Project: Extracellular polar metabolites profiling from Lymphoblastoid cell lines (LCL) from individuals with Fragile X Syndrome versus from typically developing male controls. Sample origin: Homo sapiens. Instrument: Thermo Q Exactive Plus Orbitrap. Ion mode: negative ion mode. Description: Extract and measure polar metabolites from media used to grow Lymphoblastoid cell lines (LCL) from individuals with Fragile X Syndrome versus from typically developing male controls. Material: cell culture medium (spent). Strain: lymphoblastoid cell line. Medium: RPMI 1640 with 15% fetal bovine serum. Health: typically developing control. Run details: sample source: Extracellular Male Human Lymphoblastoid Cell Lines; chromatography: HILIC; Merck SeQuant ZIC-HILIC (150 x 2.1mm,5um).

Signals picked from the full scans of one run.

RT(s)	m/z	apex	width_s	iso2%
449	178.858	5.1e5	17	-
452	157.036	6.3e6	14	-
452	98.966	1.6e6	13	-
452	144.865	6.1e5	16	-
452	174.860	5.0e5	17	-
453	106.040	1.1e7	6	1
453	107.035	3.7e6	6	-
453	285.046	2.7e6	13	-
453	132.056	2.4e6	6	-
453	131.035	1.8e6	6	-
453	145.051	1.7e6	6	-
453	133.051	1.3e6	6	-
453	130.040	1.3e6	6	-
453	157.051	1.1e6	6	-
453	148.051	1.1e6	6	-
453	171.067	1.0e6	6	-
453	118.040	1.0e6	6	-
453	90.008	9.9e5	6	-
453	120.056	9.9e5	6	-
453	122.035	9.2e5	6	-
453	163.062	8.8e5	6	-
453	121.051	8.7e5	6	-
453	134.035	8.4e5	6	-
453	91.029	8.3e5	6	-
453	159.067	8.1e5	6	-
453	186.078	7.3e5	6	-
453	136.050	7.1e5	6	-
453	92.024	6.9e5	6	-
453	93.008	6.9e5	6	-
453	147.067	6.8e5	6	-
453	175.062	6.4e5	6	-
453	172.062	6.1e5	6	-
453	189.077	5.7e5	6	-
453	105.045	5.6e5	6	-
453	202.073	5.2e5	6	-
453	144.056	5.1e5	6	-
453	232.924	5.1e5	16	-
453	162.066	5.0e5	6	-
453	187.062	4.8e5	6	-
453	116.024	4.7e5	6	-
453	216.089	4.6e5	6	-
453	173.046	4.6e5	6	-
453	160.051	4.6e5	6	-
455	89.023	9.5e6	6	-
455	96.968	3.9e6	6	-
455	128.891	1.7e6	17	108
455	92.927	1.6e6	6	-
455	99.924	9.5e5	16	-
455	207.068	5.4e5	14	-
455	286.912	4.7e5	16	-
455	371.137	6.7e5	10	-
456	217.048	2.3e7	14	34
456	98.966	1.7e6	9	-
456	132.885	7.9e5	14	30
456	180.859	7.8e5	17	-
456	132.867	7.1e5	9	-
456	177.859	4.8e5	17	-
457	181.071	8.5e6	19	-
457	94.924	1.1e6	17	-
457	284.049	6.7e5	13	-
459	164.838	9.0e6	19	-
459	162.841	8.2e6	17	-
459	163.839	7.0e6	22	-
459	165.836	6.8e6	22	-
459	166.834	4.0e6	19	-
459	167.833	2.1e6	23	-
459	245.043	1.8e6	18	30
459	168.831	1.4e6	19	-
460	89.023	1.2e7	7	-
460	106.040	2.2e6	7	-
460	290.088	9.1e5	7	2
460	275.054	5.0e5	19	35
462	136.891	1.4e7	9	-
462	137.891	1.6e6	19	-
462	200.806	1.5e6	22	-
462	198.808	1.1e6	22	-
462	202.803	7.4e5	22	-
463	153.868	1.9e6	9	-
463	155.865	1.2e6	7	-
463	197.807	5.0e5	12	-
466	215.032	3.1e7	33	-
466	217.029	1.1e7	31	-
466	71.012	2.2e6	6	-
466	76.969	1.3e6	11	-
466	85.028	1.2e6	6	-
466	119.034	5.1e5	12	-
468	106.040	3.4e6	10	-
468	369.121	1.0e6	15	-
468	131.035	4.6e5	6	-
469	216.036	2.1e6	33	34
469	308.099	1.5e6	11	-
470	95.012	5.6e5	9	-
472	75.007	1.1e6	9	-
473	71.012	3.9e6	7	-
475	118.050	1.2e7	11	-
475	125.023	8.2e5	11	-
475	74.023	7.2e5	11	-
476	298.114	3.6e6	11	-
476	85.028	2.1e6	10	-
476	242.052	1.6e6	27	-
476	76.969	1.5e6	6	-
476	88.039	9.5e5	6	-
477	165.039	3.3e6	14	-
477	95.013	8.3e5	7	-
479	94.979	6.3e6	23	-
479	71.012	5.2e6	6	-
480	88.039	4.7e6	6	-
480	106.040	4.1e6	6	3
480	119.034	1.6e6	11	12
480	90.026	4.8e5	24	-
482	107.035	2.1e6	11	-
482	75.007	1.5e6	13	-
482	145.051	1.0e6	6	-
482	83.024	9.0e5	7	-
482	93.033	6.2e5	50	-
482	91.029	6.1e5	11	-
482	99.007	6.1e5	30	-
482	148.051	5.6e5	6	-
482	114.027	5.5e5	10	-
482	122.035	5.0e5	7	-
483	310.115	7.7e6	10	3
483	71.012	5.7e6	4	-
483	87.007	1.7e6	21	-
483	295.043	1.6e6	16	9
483	73.028	4.9e5	31	-
483	547.169	2.7e6	20	6
485	367.105	2.7e7	24	3
485	130.050	1.6e7	13	-
485	116.927	7.9e6	30	-
485	366.109	6.8e6	24	-
485	85.028	2.8e6	9	-
485	124.006	2.6e6	4	-
485	76.969	1.6e6	7	-
485	95.012	1.0e6	7	-
485	546.173	7.1e5	17	-
485	486.999	5.8e5	24	-
485	311.169	4.9e5	30	-
486	88.039	9.0e6	6	-
486	179.055	7.2e6	24	1
486	325.184	8.4e5	29	-
487	113.023	1.3e7	28	1
487	161.045	1.0e7	31	-
487	101.023	5.3e6	27	-
487	143.034	2.8e6	21	-
487	134.894	1.4e6	14	-
487	117.927	9.5e5	13	-
487	72.992	6.7e5	28	-
487	149.044	6.1e5	24	-
487	129.018	5.8e5	30	-
487	359.120	5.6e5	18	-
487	225.061	4.9e5	20	-
487	141.018	4.6e5	30	-
487	111.008	4.6e5	23	-
489	75.007	1.6e6	6	-
489	131.034	1.4e6	26	-
489	125.023	1.2e6	17	-
489	83.012	7.3e5	28	-
490	124.006	1.1e7	7	-
490	88.039	7.5e6	6	-
490	71.012	6.1e6	8	-
490	154.061	5.7e6	28	-
490	307.115	5.5e6	12	2
490	187.072	1.3e6	14	-
490	112.050	7.3e5	18	-
490	97.028	5.9e5	23	-
490	80.964	5.8e5	56	-
492	195.050	8.2e6	14	-
492	106.040	4.5e6	4	-
492	109.039	1.5e6	6	-
492	145.051	1.1e6	7	-
492	131.045	1.1e6	6	-
492	132.056	1.0e6	8	-
492	92.024	6.1e5	6	-
492	148.050	5.6e5	8	-
492	121.051	5.3e5	7	-
492	163.061	4.8e5	7	-
493	128.053	6.3e5	7	-
493	91.029	5.7e5	7	-
493	113.034	5.4e5	6	-
493	555.155	4.7e5	14	-
493	325.125	8.6e6	12	2
494	278.981	6.4e6	34	3
494	130.086	1.9e6	20	-
494	383.100	1.7e6	12	4
494	145.055	1.2e6	8	-
495	495.164	7.1e5	10	8
496	124.006	1.2e7	10	5
496	98.023	7.5e5	10	-
497	127.050	1.7e7	16	-
497	82.028	9.5e5	8	-
497	167.043	9.4e5	20	-
497	101.071	8.2e5	10	-
497	114.018	6.0e5	6	-
497	333.111	5.8e5	13	-
497	493.120	4.6e5	13	41
498	313.113	2.0e6	20	1
499	145.061	2.0e8	16	1
499	146.064	1.1e7	16	-
499	292.059	4.9e5	14	-
499	290.088	7.3e5	10	2
